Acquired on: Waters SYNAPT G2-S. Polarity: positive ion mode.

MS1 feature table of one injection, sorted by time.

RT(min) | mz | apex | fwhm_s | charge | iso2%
11.91 | 832.236 | 6.6e2 | 11 | - | -
11.91 | 908.713 | 4.9e2 | 11 | - | -
11.91 | 273.169 | 4.2e2 | 6 | - | -
11.91 | 839.652 | 3.8e2 | 9 | 1 | -
11.91 | 815.594 | 3.7e2 | 9 | - | -
11.93 | 489.282 | 5.0e2 | 8 | - | -
11.93 | 696.580 | 3.7e2 | 16 | - | -
11.93 | 865.683 | 3.7e2 | 28 | - | -
11.94 | 280.097 | 5.9e2 | 58 | - | -
11.94 | 215.126 | 4.8e2 | 56 | - | -
11.94 | 863.668 | 4.5e2 | 14 | - | -
11.96 | 304.299 | 8.6e2 | 20 | - | -
11.96 | 745.540 | 7.6e2 | 28 | - | -
11.96 | 689.477 | 6.8e2 | 7 | 1 | -
11.96 | 826.613 | 5.4e2 | 10 | - | -
11.96 | 907.689 | 4.5e2 | 17 | - | -
11.96 | 790.586 | 4.3e2 | 6 | - | -
11.98 | 864.672 | 6.4e2 | 22 | - | -
11.98 | 703.507 | 3.9e2 | 9 | - | -
11.99 | 230.248 | 1.3e3 | 147 | - | -
11.99 | 485.302 | 9.1e2 | 16 | - | -
11.99 | 512.377 | 5.6e2 | 21 | - | -
11.99 | 819.628 | 3.9e2 | 11 | - | -
12.01 | 862.660 | 1.0e3 | 9 | - | -
12.01 | 733.518 | 8.9e2 | 7 | - | -
12.01 | 877.653 | 4.2e2 | 25 | 1 | -
12.01 | 175.132 | 3.9e2 | 39 | - | -
12.03 | 133.064 | 5.2e2 | 48 | - | -
12.03 | 746.539 | 5.1e2 | 30 | - | -
12.03 | 775.611 | 4.5e2 | 7 | - | -
12.03 | 863.648 | 4.1e2 | 27 | - | -
12.03 | 189.114 | 4.0e2 | 36 | - | -
12.03 | 621.445 | 4.0e2 | 20 | - | -
12.03 | 946.760 | 3.8e2 | 9 | - | -
12.05 | 734.534 | 4.5e2 | 13 | - | -
12.05 | 656.495 | 4.2e2 | 44 | - | -
12.05 | 717.562 | 3.9e2 | 18 | - | -
12.06 | 682.509 | 7.8e2 | 58 | - | -
12.06 | 621.362 | 6.8e2 | 53 | - | -
12.06 | 723.624 | 4.3e2 | 12 | - | -
